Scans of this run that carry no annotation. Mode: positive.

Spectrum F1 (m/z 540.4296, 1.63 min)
100.112 13
133.082 4
177.112 3
195.031 2
327.206 20
346.284 3
376.201 2
437.199 9
523.419 3
523.437 3
540.434 100

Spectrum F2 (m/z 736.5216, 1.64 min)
89.060 1
133.085 2
133.089 1
207.137 1
221.128 1
261.219 2
305.247 10
349.278 1
518.315 1
518.334 2
614.410 2
676.523 3
676.539 1
692.360 4
719.487 14
719.532 1
734.161 2
736.518 100

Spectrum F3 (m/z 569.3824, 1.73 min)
104.110 2
184.072 4
184.078 1
195.037 2
232.997 1
314.987 6
315.169 13
333.243 1
367.665 1
375.251 25
400.358 1
436.283 1
448.988 3
451.178 2
454.264 2
454.305 1
472.168 1
496.332 3
496.359 1
509.121 1
509.190 34
509.235 2
510.270 7
539.311 3
567.413 1
569.385 100

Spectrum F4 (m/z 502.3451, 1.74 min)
71.088 2
81.073 3
88.075 3
89.060 3
95.084 3
104.108 4
120.966 14
121.063 2
133.089 7
149.132 2
161.023 6
164.007 24
177.110 3
195.002 5
265.244 7
291.230 9
339.289 73
359.183 2
359.207 14
361.270 6
399.252 5
405.361 14
441.989 6
442.283 2
443.275 42
444.349 2
444.368 8
444.392 2
459.248 100
485.331 13
485.355 23

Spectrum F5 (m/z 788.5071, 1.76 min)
104.108 2
184.072 1
375.161 1
400.342 3
431.188 1
475.218 3
476.248 2
478.249 1
478.274 2
484.280 2
496.328 2
518.312 3
518.338 1
534.288 3
534.312 2
544.330 1
594.305 1
594.334 2
594.372 3
603.523 3
603.542 1
661.396 1
691.496 2
691.528 1
728.267 1
728.316 11
728.354 1
788.507 100

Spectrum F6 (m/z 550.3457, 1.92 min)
86.097 1
119.085 4
125.000 2
135.082 1
149.022 2
175.113 2
184.073 58
185.076 2
195.033 1
207.063 3
237.160 2
283.096 3
341.140 2
399.180 14
475.216 4
485.265 1
515.232 1
533.254 25
550.348 100

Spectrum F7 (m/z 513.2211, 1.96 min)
116.968 2
146.880 1
148.889 4
184.073 2
185.075 2
195.036 12
232.981 13
250.997 4
317.198 1
319.197 10
328.205 1
337.208 1
339.286 2
367.279 1
495.352 1
513.221 100

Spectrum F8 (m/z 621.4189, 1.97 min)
104.108 1
184.074 4
319.193 9
337.203 2
341.184 8
367.286 3
368.290 1
385.302 1
426.361 8
427.009 1
427.243 1
427.361 36
459.196 1
481.304 1
508.310 1
522.356 32
559.219 1
561.192 5
561.252 4
561.309 2
621.421 100

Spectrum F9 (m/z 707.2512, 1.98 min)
232.986 4
324.905 12
427.011 100
445.021 9
513.223 14
647.412 4
690.375 4
707.249 98

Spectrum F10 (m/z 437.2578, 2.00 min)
59.062 49
149.021 7
195.026 6
195.036 6
256.965 60
274.975 10
316.992 54
317.099 5
319.196 100
377.155 9
377.249 20
377.260 14
378.228 25
378.262 12
379.220 12

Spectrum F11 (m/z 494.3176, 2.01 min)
116.967 14
134.978 3
195.035 100
282.279 6
300.293 4
494.322 19

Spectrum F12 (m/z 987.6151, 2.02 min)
339.290 8
367.281 43
427.003 16
427.019 4
462.295 19
480.307 44
480.350 13
492.345 4
508.299 27
508.320 7
513.219 7
532.328 7
707.252 100
927.517 9
951.504 9

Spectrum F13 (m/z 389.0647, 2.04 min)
116.968 28
134.979 4
195.036 100
371.055 18
389.065 6

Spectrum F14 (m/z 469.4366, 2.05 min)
55.055 2
59.063 2
83.088 3
89.062 2
100.113 56
101.114 2
116.968 7
133.085 2
134.978 2
142.157 1
195.035 29
224.954 1
275.119 2
275.175 1
275.291 2
280.267 1
283.173 5
284.174 5
315.263 1
319.291 2
327.288 3
328.296 19
336.323 7
352.325 4
380.309 1
409.252 1
410.324 4
411.304 4
411.327 1
416.332 5
425.353 1
451.300 5
452.278 3
452.368 3
467.932 2
469.435 100

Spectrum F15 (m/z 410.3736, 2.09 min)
59.063 58
115.075 1
149.023 24
167.031 2
195.033 1
261.143 4
279.162 3
311.278 1
375.215 3
375.256 4
393.217 3
393.235 2
393.328 5
410.372 100

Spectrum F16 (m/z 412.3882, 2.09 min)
59.063 91
83.088 5
100.113 41
148.889 5
149.028 4
217.018 7
218.019 13
228.193 6
232.981 14
250.990 7
293.004 24
310.979 2
352.036 14
352.310 6
395.224 2
412.387 100

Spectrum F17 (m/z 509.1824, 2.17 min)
57.072 1
86.098 2
104.109 6
105.117 2
124.997 2
159.081 4
167.984 2
184.075 4
211.049 1
223.053 14
241.062 1
279.125 2
335.168 8
367.279 5
368.288 23
390.263 4
397.060 5
397.077 3
448.229 2
453.120 19
453.138 11
467.262 1
509.183 100

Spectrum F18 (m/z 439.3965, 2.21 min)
89.060 23
90.063 6
133.085 29
134.089 11
151.098 3
152.097 2
177.113 7
178.116 3
195.123 3
196.126 3
222.142 2
239.149 100
240.152 79
266.286 5
267.286 19
285.299 9
352.323 5
365.262 4
421.289 8
421.353 3
422.354 82

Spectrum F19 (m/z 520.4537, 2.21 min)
100.112 20
133.086 3
182.190 4
184.084 2
195.035 8
195.051 2
292.291 8
292.305 9
310.317 8
417.228 5
447.167 15
502.253 3
502.489 4
503.257 19
503.299 1
520.457 100

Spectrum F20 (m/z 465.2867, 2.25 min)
155.012 4
173.020 3
292.300 20
293.304 100
310.311 10
311.314 63
391.280 15
447.306 61

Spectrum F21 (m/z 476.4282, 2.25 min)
83.084 4
100.112 26
251.038 2
293.308 4
295.193 43
295.226 3
296.197 100
313.205 14
314.208 16
355.214 13
356.218 44
356.253 4
374.237 3
377.318 2
416.271 4
416.285 6
420.240 2
433.222 5
441.324 2
459.280 4
459.325 3
476.428 78

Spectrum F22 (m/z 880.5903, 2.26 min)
119.086 6
151.098 3
263.132 3
307.119 2
333.294 6
350.325 10
397.200 13
411.177 5
531.272 100
548.298 41
880.583 14

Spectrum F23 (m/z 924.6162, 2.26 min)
195.123 31
217.015 3
377.325 62
393.102 3
394.352 100
411.047 8
412.048 5
531.272 7
924.628 10

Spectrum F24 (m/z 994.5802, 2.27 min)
292.299 7
446.305 9
464.314 95
486.297 3
530.360 8
531.278 4
531.355 2
580.370 14
994.579 100

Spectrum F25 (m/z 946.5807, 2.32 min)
292.292 8
341.296 5
342.302 44
415.263 15
416.359 30
459.232 26
464.283 16
464.312 100
465.318 32
482.334 5
482.354 11
483.318 11
548.308 17
554.251 38
589.317 18
625.254 18
630.288 25
690.246 6
845.632 43
904.503 22
904.526 61
946.577 45

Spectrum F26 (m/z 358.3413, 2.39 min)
59.062 99
152.062 4
165.070 3
167.082 2
196.918 4
228.093 3
229.038 5
247.055 3
256.963 22
265.062 3
274.977 3
297.300 3
340.245 2
341.094 100
358.343 42

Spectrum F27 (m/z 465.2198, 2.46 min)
59.063 3
119.087 3
165.046 2
173.019 4
195.039 4
197.073 4
207.126 3
220.123 15
223.141 7
223.153 4
225.065 6
235.147 55
237.164 14
251.145 4
281.110 4
283.048 3
292.299 16
293.303 100
299.118 5
310.315 7
311.313 45
321.210 3
331.144 42
345.208 5
345.218 5
345.226 3
361.201 22
391.281 19
405.200 5
405.217 11
447.308 60
465.218 19

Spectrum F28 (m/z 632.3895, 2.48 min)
100.114 7
119.088 6
129.057 2
133.063 1
237.161 4
253.092 1
279.118 1
281.046 1
297.134 2
300.293 4
309.131 4
327.227 12
328.231 10
350.056 4
350.301 7
350.317 2
355.056 3
399.219 4
413.184 2
427.320 1
438.191 4
476.952 1
478.953 1
487.287 3
488.290 9
491.374 7
520.979 3
532.278 2
533.288 23
546.359 2
547.350 19
549.059 6
572.382 5
579.102 2
615.384 2
632.389 100

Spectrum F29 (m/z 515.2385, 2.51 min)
119.090 1
121.104 2
146.876 1
148.888 4
148.901 1
149.075 2
217.018 2
232.984 27
233.010 1
237.219 1
250.995 9
261.131 1
266.250 1
308.260 7
321.160 1
321.197 1
321.211 4
385.289 22
385.324 2
455.254 1
497.340 12
515.239 100

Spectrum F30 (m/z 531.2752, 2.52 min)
104.109 6
119.086 38
133.064 12
195.039 3
235.144 5
253.161 3
263.130 12
307.115 3
307.132 7
337.239 2
342.304 5
397.198 5
411.166 4
428.278 7
471.303 17
472.270 4
472.305 49
472.346 1
531.277 100

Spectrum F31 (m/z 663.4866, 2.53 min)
321.210 100
322.217 2
339.220 11
380.245 2
381.233 8
522.317 2
603.465 88
663.492 2

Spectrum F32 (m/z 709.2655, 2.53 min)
146.873 2
232.985 6
324.905 14
427.011 100
427.062 2
445.021 10
445.038 3
515.242 6
589.483 2
651.441 5
709.268 96

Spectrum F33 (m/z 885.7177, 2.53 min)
321.211 58
339.221 5
603.301 2
603.464 100
764.457 3
825.505 2
885.712 22

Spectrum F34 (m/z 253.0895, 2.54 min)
59.063 43
88.938 2
114.953 2
116.968 71
134.979 5
152.990 3
195.037 100
253.090 10

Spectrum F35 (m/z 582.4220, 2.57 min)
104.107 3
184.074 11
300.288 6
506.362 6
524.369 100
582.421 12

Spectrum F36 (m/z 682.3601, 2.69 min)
184.077 1
393.088 1
469.122 1
525.176 3
581.240 11
622.327 1
622.354 1
637.305 20
659.279 1
680.203 1
682.361 100

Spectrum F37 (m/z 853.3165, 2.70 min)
217.018 28
659.285 55
735.287 1
853.313 100

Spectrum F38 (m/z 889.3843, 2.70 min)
59.063 6
195.037 26
253.089 100
695.356 26
831.326 4
889.390 26

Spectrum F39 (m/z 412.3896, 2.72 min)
55.058 3
59.063 55
83.085 1
100.112 14
146.873 3
148.886 1
151.026 4
195.042 2
217.020 16
218.020 10
218.040 2
232.983 13
293.003 13
311.233 2
352.313 9
353.266 36
354.269 2
395.259 11
395.349 3
395.386 3
412.390 100

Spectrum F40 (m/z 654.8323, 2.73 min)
337.023 6
393.084 6
469.114 3
525.179 17
526.182 2
581.241 59
582.243 11
637.302 100
638.308 33

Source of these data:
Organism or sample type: Mus musculus
Time: 36 weeks of age
Treatment: control diet
Strain: BTBR
Material: sciatic nerve
Method: QTOF positive mode
Genotype: wild type
Title: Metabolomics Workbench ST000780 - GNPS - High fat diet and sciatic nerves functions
